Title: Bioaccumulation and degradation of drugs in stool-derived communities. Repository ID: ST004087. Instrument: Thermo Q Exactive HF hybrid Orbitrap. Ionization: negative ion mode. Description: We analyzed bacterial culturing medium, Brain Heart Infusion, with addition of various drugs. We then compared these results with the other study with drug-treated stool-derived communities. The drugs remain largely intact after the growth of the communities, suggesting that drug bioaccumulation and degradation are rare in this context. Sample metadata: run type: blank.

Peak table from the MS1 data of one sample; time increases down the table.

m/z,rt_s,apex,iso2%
73.028,150,2.6e4,-
173.957,151,9.6e4,-
272.053,151,9.4e4,-
288.947,151,8.9e4,-
104.953,151,7.7e4,-
137.024,151,6.7e4,-
154.947,151,6.5e4,-
384.862,151,5.8e4,-
408.027,151,5.4e4,-
95.975,151,4.6e4,-
375.878,151,4.5e4,-
421.884,151,4.1e4,-
212.964,151,3.8e4,-
186.113,151,2.9e4,-
255.880,151,9.4e4,-
340.040,151,6.5e4,-
353.896,151,5.2e4,-
224.047,151,4.9e4,-
314.932,151,4.3e4,-
124.121,151,3.5e4,-
393.894,151,3.5e4,-
75.008,152,2.1e5,-
332.922,152,1.1e5,-
400.909,152,8.3e4,-
324.908,152,4.7e4,-
476.015,152,4.3e4,-
540.822,152,4.1e4,-
159.085,152,4.0e4,-
609.990,152,3.5e4,-
246.945,152,3.4e4,-
92.025,152,2.3e4,-
102.931,152,2.3e5,-
130.050,152,2.1e5,-
128.928,152,1.3e5,-
374.907,152,8.5e4,-
264.935,152,7.7e4,-
392.896,152,7.6e4,-
119.923,152,6.6e4,-
240.929,152,4.7e4,-
97.930,152,4.6e4,-
170.045,152,3.7e4,-
390.902,152,3.5e4,-
83.930,152,2.7e4,-
112.648,152,2.6e4,-
142.928,153,2.3e5,-
320.891,153,2.3e5,-
117.918,153,2.0e5,-
238.931,153,1.2e5,-
116.952,153,1.1e5,-
468.897,153,8.0e4,-
604.872,153,6.9e4,-
185.916,153,4.6e4,-
306.823,153,4.2e4,-
84.938,153,3.7e4,-
443.865,153,3.5e4,-
469.913,153,3.3e4,-
159.066,153,2.8e4,-
212.989,153,2.4e4,-
530.866,153,1.7e5,50
342.873,153,1.7e5,-
252.903,153,1.5e5,-
306.919,153,1.3e5,-
598.854,153,1.2e5,-
102.019,153,1.2e5,-
478.848,153,1.0e5,-
388.879,153,1.0e5,-
114.989,153,9.7e4,-
112.989,153,9.1e4,-
84.990,153,8.6e4,-
398.886,153,8.6e4,-
600.855,153,6.9e4,-
274.885,153,6.8e4,-
133.923,153,5.5e4,-
196.022,153,5.2e4,-
209.122,153,5.1e4,-
371.901,153,5.0e4,-
401.926,153,4.7e4,-
123.008,153,4.4e4,-
614.823,153,4.4e4,-
322.914,153,4.2e4,-
436.879,153,4.2e4,-
187.022,153,3.6e4,-
376.903,153,3.5e4,-
184.007,153,3.3e4,-
734.828,153,3.3e4,-
62.241,153,3.1e4,-
79.238,153,2.8e4,-
79.237,153,2.7e4,-
444.891,153,2.6e4,-
656.886,153,2.5e5,-
75.008,153,2.3e5,-
724.873,153,1.5e5,-
410.861,153,1.5e5,-
105.018,153,8.2e4,-
536.885,153,7.9e4,-
546.836,153,7.2e4,-
666.842,153,7.0e4,-
442.894,153,6.7e4,-
792.862,153,6.0e4,-
578.869,153,5.5e4,-
510.881,153,5.2e4,-
466.874,153,5.2e4,-
668.842,153,5.1e4,-
534.863,153,4.9e4,-
142.995,153,4.8e4,-
308.916,153,4.1e4,-
228.124,153,3.7e4,-
537.902,153,3.3e4,-
153.030,153,2.9e4,-
176.038,153,2.8e4,-
62.240,153,2.4e4,-
328.904,154,2.2e5,-
333.938,154,7.4e4,-
86.985,154,4.9e4,-
265.951,154,4.1e4,-
261.979,154,3.8e4,-
131.053,154,3.5e4,-
234.158,154,3.4e4,-
174.926,154,1.4e5,-
225.061,154,1.2e5,-
330.899,154,8.4e4,-
293.049,154,8.1e4,-
278.981,154,4.5e4,-
435.894,154,4.4e4,-
374.811,154,2.2e4,-
100.913,155,1.3e5,-
312.836,155,1.2e5,-
436.949,155,8.5e4,-
155.991,155,7.6e4,-
171.931,155,7.3e4,-
504.936,155,5.2e4,-
145.926,155,4.9e4,-
359.954,155,4.0e4,-
291.967,155,3.2e4,-
243.171,155,3.0e4,-
422.816,155,2.7e4,-
101.923,155,2.7e4,-
232.986,155,1.8e5,-
300.974,155,1.6e5,-
100.951,155,1.3e5,-
164.999,155,1.2e5,-
116.950,155,1.2e5,-
368.961,155,9.3e4,-
215.033,155,6.4e4,-
130.936,155,5.9e4,-
446.905,155,4.1e4,-
217.013,155,2.4e4,-
169.061,155,2.1e4,-
242.942,155,9.4e4,-
112.981,155,8.4e4,-
378.917,155,8.3e4,-
200.858,155,7.0e4,-
310.930,155,6.4e4,-
354.829,155,5.2e4,-
241.913,155,4.5e4,-
284.841,155,2.9e4,-
324.833,155,2.2e4,-
160.935,156,1.6e5,-
130.991,156,1.1e5,-
294.831,156,9.3e4,-
100.925,156,8.4e4,-
181.989,156,6.8e4,-
280.898,156,6.5e4,-
144.892,156,6.2e4,-
118.932,156,5.0e4,-
165.894,156,4.6e4,-
542.822,156,3.8e4,-
85.946,156,3.4e4,-
147.946,156,2.8e4,-
215.009,156,2.7e4,-
351.868,156,2.5e4,-
124.121,156,2.4e4,-
353.896,156,2.3e4,-
100.939,156,2.2e4,-
136.891,156,2.4e5,-
260.916,156,1.6e5,-
146.923,156,1.6e5,-
163.897,156,1.2e5,-
116.905,156,1.1e5,-
115.898,156,1.0e5,-
199.851,156,8.7e4,-
119.907,156,6.4e4,-
338.859,156,5.1e4,-
229.901,156,4.6e4,-
101.940,156,4.6e4,-
148.938,156,4.2e4,-
286.841,156,4.1e4,-
312.928,156,3.8e4,-
213.911,156,3.7e4,-
132.899,156,3.1e4,-
176.884,156,2.3e4,-
256.846,157,1.4e5,-
129.019,157,9.3e4,-
408.824,157,7.8e4,-
262.912,157,7.0e4,-
336.859,157,6.2e4,-
388.842,157,5.5e4,-
174.887,157,5.0e4,-
340.836,157,5.0e4,-
238.836,157,4.3e4,-
